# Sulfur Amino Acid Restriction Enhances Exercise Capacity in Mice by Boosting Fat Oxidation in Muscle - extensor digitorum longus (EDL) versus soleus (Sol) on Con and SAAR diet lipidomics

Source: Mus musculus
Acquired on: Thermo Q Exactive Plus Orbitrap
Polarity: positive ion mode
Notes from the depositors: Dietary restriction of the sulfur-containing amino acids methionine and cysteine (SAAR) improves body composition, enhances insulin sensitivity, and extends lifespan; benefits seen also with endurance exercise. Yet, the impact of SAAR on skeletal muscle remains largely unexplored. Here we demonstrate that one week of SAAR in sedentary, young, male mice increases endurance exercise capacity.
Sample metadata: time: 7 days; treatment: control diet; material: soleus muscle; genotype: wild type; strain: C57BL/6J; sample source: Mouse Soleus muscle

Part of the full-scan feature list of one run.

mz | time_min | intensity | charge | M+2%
465.429 | 10.36 | 2.5e6 | 1 | 5
482.456 | 10.36 | 1.6e6 | 1 | -
699.603 | 10.36 | 1.6e6 | 1 | -
364.214 | 10.36 | 1.4e6 | - | -
552.534 | 10.36 | 1.4e6 | 1 | -
610.488 | 10.36 | 5.8e5 | 1 | -
566.550 | 10.36 | 5.4e5 | 1 | -
564.534 | 10.36 | 4.0e5 | 1 | -
487.411 | 10.36 | 2.7e5 | - | -
495.440 | 10.36 | 2.7e5 | - | -
721.584 | 10.36 | 2.6e5 | 1 | -
418.309 | 10.39 | 1.9e6 | 1 | 5
505.415 | 10.39 | 6.4e5 | 1 | -
538.519 | 10.39 | 6.0e5 | 1 | -
480.425 | 10.39 | 4.1e5 | - | -
838.522 | 10.39 | 4.0e5 | 1 | -
291.195 | 10.39 | 3.2e5 | - | -
411.419 | 10.39 | 2.7e5 | - | -
786.707 | 10.39 | 2.7e5 | - | -
382.309 | 10.41 | 5.9e5 | 1 | -
411.310 | 10.41 | 4.5e5 | 1 | -
566.513 | 10.41 | 2.9e5 | 1 | -
428.336 | 10.43 | 9.9e5 | 1 | -
346.273 | 10.43 | 6.8e5 | 1 | -
351.229 | 10.43 | 4.8e5 | - | -
676.303 | 10.43 | 4.3e5 | 1 | -
433.292 | 10.43 | 3.5e5 | - | -
370.331 | 10.43 | 3.5e5 | - | -
352.320 | 10.43 | 2.7e5 | - | -
816.639 | 10.46 | 9.8e5 | 1 | 15
557.338 | 10.46 | 5.8e5 | 1 | -
715.633 | 10.46 | 4.0e5 | 1 | -
857.536 | 10.46 | 3.5e5 | - | -
622.576 | 10.46 | 2.5e5 | 1 | -
305.244 | 10.48 | 1.2e6 | 1 | -
266.255 | 10.48 | 4.6e5 | - | -
261.221 | 10.48 | 3.5e5 | - | -
317.304 | 10.48 | 3.0e5 | - | -
339.286 | 10.48 | 3.0e5 | - | -
300.289 | 10.48 | 2.9e5 | - | -
331.263 | 10.48 | 2.7e5 | - | -
417.335 | 10.50 | 4.8e5 | 1 | -
285.221 | 10.53 | 1.6e6 | 1 | -
702.213 | 10.53 | 1.3e6 | 1 | 33
674.287 | 10.53 | 1.1e6 | 1 | -
566.462 | 10.53 | 5.2e5 | 1 | -
425.340 | 10.53 | 4.8e5 | 1 | -
485.431 | 10.55 | 5.0e5 | - | -
568.191 | 10.55 | 3.6e5 | 1 | -
408.308 | 10.55 | 3.3e5 | - | -
431.383 | 10.55 | 3.0e5 | - | -
772.613 | 10.57 | 1.1e6 | 1 | -
709.680 | 10.57 | 9.6e5 | 1 | -
346.294 | 10.57 | 5.9e5 | - | -
351.250 | 10.57 | 4.2e5 | - | -
374.313 | 10.57 | 3.2e5 | - | -
383.242 | 10.60 | 1.2e6 | 1 | -
365.232 | 10.60 | 9.7e5 | - | -
407.279 | 10.60 | 9.3e5 | 1 | -
820.519 | 10.60 | 8.1e5 | 1 | -
405.224 | 10.60 | 8.0e5 | - | -
688.499 | 10.60 | 4.7e5 | 1 | -
306.276 | 10.60 | 3.2e5 | - | -
409.403 | 10.60 | 3.0e5 | - | -
693.454 | 10.60 | 2.7e5 | - | -
436.399 | 10.60 | 2.6e5 | - | -
540.498 | 10.62 | 6.3e5 | 1 | -
523.472 | 10.62 | 3.8e5 | 1 | -
359.294 | 10.62 | 3.8e5 | - | -
862.558 | 10.62 | 3.7e5 | 1 | -
373.309 | 10.64 | 1.4e6 | - | -
779.469 | 10.64 | 5.6e5 | 1 | -
341.160 | 10.64 | 5.2e5 | - | -
327.229 | 10.64 | 3.2e5 | - | -
317.283 | 10.64 | 2.9e5 | - | -
473.281 | 10.67 | 2.3e6 | 1 | -
424.262 | 10.67 | 1.3e6 | 1 | -
560.386 | 10.67 | 1.2e6 | 1 | -
751.631 | 10.67 | 9.4e5 | 1 | 14
828.754 | 10.67 | 7.2e5 | 1 | 25
477.466 | 10.67 | 6.3e5 | 1 | -
692.298 | 10.67 | 5.9e5 | 1 | -
396.325 | 10.67 | 5.7e5 | 1 | -
816.754 | 10.67 | 5.4e5 | 1 | -
574.401 | 10.67 | 4.8e5 | 1 | -
522.436 | 10.67 | 3.9e5 | - | -
787.702 | 10.67 | 3.6e5 | 1 | -
546.370 | 10.67 | 3.3e5 | - | -
395.387 | 10.69 | 1.9e6 | 1 | -
728.587 | 10.69 | 1.1e6 | 1 | -
313.216 | 10.69 | 4.1e5 | - | -
412.414 | 10.69 | 2.9e5 | - | -
352.190 | 10.69 | 2.9e5 | - | -
324.325 | 10.69 | 2.8e5 | - | -
701.204 | 10.71 | 7.8e5 | - | -
500.430 | 10.71 | 7.1e5 | 1 | -
703.199 | 10.71 | 4.2e5 | - | -
411.382 | 10.74 | 4.7e5 | 1 | -
367.335 | 10.74 | 4.6e5 | - | -
298.310 | 10.76 | 6.9e5 | 1 | -
